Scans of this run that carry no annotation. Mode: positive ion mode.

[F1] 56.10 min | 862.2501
strong (>30%): 183.9695 371.0927 445.0899
medium (5-30%): 184.8919 341.1165 355.0978 429.1656 519.1840 677.5901 802.6255

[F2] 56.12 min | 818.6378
strong (>30%): 677.5979 760.6252
medium (5-30%): 183.9946 633.6136
weak (<5%): 759.9193

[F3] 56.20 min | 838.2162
strong (>30%): 184.0393
medium (5-30%): 185.0405 357.0822 373.0812 431.1125 447.1173 448.0880 449.1164 652.5568 653.5898

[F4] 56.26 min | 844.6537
strong (>30%): 659.7484 703.6459 826.8032
medium (5-30%): 184.0290 588.4530 702.0547 783.8455 784.8516 785.7235 786.6949

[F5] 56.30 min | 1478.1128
strong (>30%): 718.6025 734.6215 744.7059 760.5835
medium (5-30%): 692.8040 735.5206 748.7003 758.6604 761.6901 901.7778

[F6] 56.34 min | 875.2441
strong (>30%): 184.0533 690.5973 814.7091 815.5380 816.6171 856.6261 857.6931
medium (5-30%): 292.1555 689.7157 691.5603

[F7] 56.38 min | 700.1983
strong (>30%): 237.0830 364.2790
medium (5-30%): 207.0349 311.0995 337.3010 429.2166 682.4155

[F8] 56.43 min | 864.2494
strong (>30%): 184.0162 355.0945 371.1813 679.6959 782.6235 805.6146 846.5073
medium (5-30%): 184.9735 372.1413 429.1694

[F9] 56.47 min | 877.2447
strong (>30%): 300.1976 478.5196 505.4142 560.3211 561.3364 817.5940 818.5680 834.5789 858.7375 859.7953

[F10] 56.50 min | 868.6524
strong (>30%): 683.7611 810.6434
medium (5-30%): 584.3644 770.7449 783.7833 808.8892 809.7189 811.5957 850.7421 851.8301

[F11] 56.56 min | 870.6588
strong (>30%): 184.1508 685.7786 729.6223 811.6895 812.6812 852.6492
medium (5-30%): 687.5262 783.4114 810.7286 853.7615

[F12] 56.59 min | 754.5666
strong (>30%): 364.2361 365.2502 366.2366 390.2950 391.2960 736.5908
medium (5-30%): 389.2935 613.5731 695.5087

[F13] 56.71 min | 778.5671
strong (>30%): 386.2894 390.2757 392.3057 393.2853 394.2914 760.6138
medium (5-30%): 385.2848 387.2765 389.3389 637.5905

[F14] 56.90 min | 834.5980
strong (>30%): 183.9931 774.5819 775.5558 776.5905
medium (5-30%): 371.0801 445.1005 649.6187 650.5450 651.5946 773.7307

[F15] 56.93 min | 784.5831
strong (>30%): 184.0324 724.5924 725.5803
medium (5-30%): 600.5714 601.5734 643.6179 723.6349
weak (<5%): 185.0077 766.7013

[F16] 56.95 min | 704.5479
strong (>30%): 184.0734 339.2899 340.2934 341.2960
medium (5-30%): 185.0772 313.2742 314.2772 315.2802 364.2613 365.2646

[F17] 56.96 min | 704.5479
strong (>30%): 364.2958 365.2719 366.2660 686.6105
medium (5-30%): 184.0450 339.2997 340.3162 341.3195 391.2894 392.2673

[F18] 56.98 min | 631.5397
strong (>30%): 345.3430 346.2650 613.6633
medium (5-30%): 267.2702 289.2817 290.2785 347.3129 556.6033 612.5524 614.4906

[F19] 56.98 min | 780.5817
strong (>30%): 184.0734
medium (5-30%): 104.1071 146.9819 389.3058 390.3097 391.3125 575.5032 597.4841
weak (<5%): 721.4732

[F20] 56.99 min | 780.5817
strong (>30%): 390.3228 391.3059 392.3185 762.6266
medium (5-30%): 389.3627 393.3202 394.3235 639.6490 721.5613 761.6759

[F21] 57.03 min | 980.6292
strong (>30%): 281.1242 429.0922 503.2225 962.7157
medium (5-30%): 356.2009 641.3209 675.4432 815.6908 859.6423 937.5894

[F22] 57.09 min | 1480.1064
strong (>30%): 718.6387 719.7113 720.6973 732.6696 734.6184 746.7329 748.8137 760.6204 761.6472 762.6165

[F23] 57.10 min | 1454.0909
strong (>30%): 718.7787 719.6831 720.7358 734.6947 735.7626 736.7551
medium (5-30%): 748.7145 749.6906 919.8503 1395.2489

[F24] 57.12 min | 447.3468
strong (>30%): 141.0924 289.1049 307.1754
medium (5-30%): 85.1081 99.0890 149.0340

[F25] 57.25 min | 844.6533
strong (>30%): 659.6188 682.7168 786.6785
medium (5-30%): 184.0837 588.3561 703.6832 784.7384 785.6871 801.8368 826.7722

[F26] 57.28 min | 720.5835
strong (>30%): 183.9876
medium (5-30%): 184.9807 185.9949
weak (<5%): 479.3235 480.3796

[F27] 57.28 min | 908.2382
strong (>30%): 285.0098 299.0612 305.9813 355.0701 356.0706 359.0288
medium (5-30%): 281.0514 283.0191 341.0177 360.0277

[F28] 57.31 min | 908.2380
strong (>30%): 285.0100 299.0620 355.0703 359.0289
medium (5-30%): 149.0451 223.0637 225.0432 281.0515 305.9803 341.0185

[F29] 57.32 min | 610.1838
strong (>30%): 221.0849 285.0104 355.0707
medium (5-30%): 149.0452 239.0955 281.0520 299.0626 400.9859 415.0379 418.9966

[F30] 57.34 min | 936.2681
strong (>30%): 281.2043 355.1804 371.0527 429.0036 445.1405 639.2438 684.2184 876.0133 917.8567 918.8075

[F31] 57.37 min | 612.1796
strong (>30%): 221.0850 355.0711 356.0717 357.0687
medium (5-30%): 149.0453 239.0956 285.0105 287.0075 299.0627 301.0598

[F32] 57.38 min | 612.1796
strong (>30%): 355.1722 356.1018 357.0374
medium (5-30%): 221.0725 281.0753 357.7606 373.1036 579.1431
weak (<5%): 283.1001 595.1644

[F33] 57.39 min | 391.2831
strong (>30%): 113.1079 148.9772 279.1147 292.2670 293.2727 294.2840
medium (5-30%): 167.0230 261.0101 373.3074

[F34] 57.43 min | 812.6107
strong (>30%): 184.0290
medium (5-30%): 184.9900 627.5762

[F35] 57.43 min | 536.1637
strong (>30%): 149.0452 281.0518 299.0624 344.9771
medium (5-30%): 167.0557 221.0847 225.0435 326.9663 359.0292 415.0378

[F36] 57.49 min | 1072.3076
strong (>30%): 355.0403 429.0508 1037.1217
medium (5-30%): 267.0226 281.0015 341.1198 371.0870 445.1749 503.0758 577.1315

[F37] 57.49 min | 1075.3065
strong (>30%): 1040.2791
medium (5-30%): 355.1190 356.1078 358.0377 430.1140 432.1804 445.2357 504.1346 506.1331 1039.6561

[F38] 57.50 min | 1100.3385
strong (>30%): 355.0733 429.2094 503.2365
medium (5-30%): 267.0451 281.0076 341.0448 371.1098 445.0683 1036.8282 1037.4293

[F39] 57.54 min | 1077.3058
strong (>30%): 1042.3174
medium (5-30%): 356.1538 358.0607 429.2104 430.0978 431.0272 432.0918 505.1336 506.2249 1041.4469

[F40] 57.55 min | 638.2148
strong (>30%): 311.3037 355.1547 519.2866 581.2318 582.2972 621.3395
medium (5-30%): 283.2206 305.3340 619.6331 620.4579

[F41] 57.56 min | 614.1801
strong (>30%): 287.0067 357.0678 358.0680 359.0656
medium (5-30%): 149.0449 221.0842 223.0808 301.0590 355.0699 356.0704

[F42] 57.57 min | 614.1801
strong (>30%): 357.0495 358.0462 359.0641
medium (5-30%): 283.0237 355.0732 356.0881 581.0571 597.0973
weak (<5%): 373.0770

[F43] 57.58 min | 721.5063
strong (>30%): 184.0733 185.0770 186.0777
medium (5-30%): 124.9999 495.2636
weak (<5%): 187.0809

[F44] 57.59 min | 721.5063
strong (>30%): 184.0252 185.0581 186.0222 663.5289
medium (5-30%): 186.9321 581.5927 662.5084 677.5963 679.5767 705.0234

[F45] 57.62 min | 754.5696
strong (>30%): 392.3121 393.2941 394.2798 613.5559 736.5946
medium (5-30%): 361.2941 362.2837 363.2740 364.2343 365.2701

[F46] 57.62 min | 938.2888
strong (>30%): 355.0533 429.0541 503.1670 889.1891 903.2747
medium (5-30%): 266.9789 445.0861 519.2345 651.0256 888.1577

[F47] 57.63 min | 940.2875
strong (>30%): 341.9703 355.1300 357.0806 429.1566 430.1435 891.1390 905.2328
medium (5-30%): 373.2065 431.1522 650.9933

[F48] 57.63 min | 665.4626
strong (>30%): 440.2067 441.2092 496.2691 497.2723
medium (5-30%): 384.1436 385.1472 439.2039 495.2660 552.3301 553.3350

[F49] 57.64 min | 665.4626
strong (>30%): 609.3781
medium (5-30%): 552.3908 553.3535 608.4586
weak (<5%): 610.0706

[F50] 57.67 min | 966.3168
strong (>30%): 355.1117 429.0692 889.3455
medium (5-30%): 281.0903 341.0462 371.1459 445.1604 503.1657 888.7275 903.3606

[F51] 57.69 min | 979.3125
strong (>30%): 363.1950 535.6968 587.9620 684.0626 712.5850 723.8605 725.1188 919.9659 946.8065 961.0327

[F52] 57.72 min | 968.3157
strong (>30%): 355.1412 356.1956 357.1213 429.2296 430.0738 431.1575 447.0270 891.2546 905.2947
medium (5-30%): 371.2230

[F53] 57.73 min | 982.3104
strong (>30%): 282.1732 497.4392 587.2278 672.9285 676.5802 816.2925 897.1566 919.7545 964.2258 965.0516

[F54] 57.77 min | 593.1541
strong (>30%): 575.5402
medium (5-30%): 237.2494 255.2127 265.3111 283.2542 311.2474 339.3066 501.5153 519.5461 574.5814

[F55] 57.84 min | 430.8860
strong (>30%): 98.9844 149.0450 342.0189 343.0163 359.0291 360.0295 361.0265
medium (5-30%): 150.0438 167.0556 341.0185

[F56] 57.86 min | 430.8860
strong (>30%): 340.9990 341.9925 342.9601
medium (5-30%): 318.8635 320.8919 343.7325

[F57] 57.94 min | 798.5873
strong (>30%): 657.6296
medium (5-30%): 184.0376 655.6134 656.6718 755.5618
weak (<5%): 185.0274

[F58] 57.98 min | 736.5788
strong (>30%): 184.0734
medium (5-30%): 185.0771 186.0779

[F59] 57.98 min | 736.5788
strong (>30%): 183.9861
medium (5-30%): 185.0020 185.9895

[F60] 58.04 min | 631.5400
strong (>30%): 264.2927 342.2765 613.6067
medium (5-30%): 265.1848 341.2621 343.3310 541.5907 571.6127 612.6885 614.5508

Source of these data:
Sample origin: Mus musculus
Instrument: LTQ Orbitrap Velos Pro
Preparation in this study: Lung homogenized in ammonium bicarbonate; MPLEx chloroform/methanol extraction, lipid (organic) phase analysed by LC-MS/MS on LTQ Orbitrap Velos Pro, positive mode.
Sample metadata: method: lipidomics LC-MS/MS positive mode, LTQ Orbitrap Velos Pro; time: 2 days; material: lung
Dataset: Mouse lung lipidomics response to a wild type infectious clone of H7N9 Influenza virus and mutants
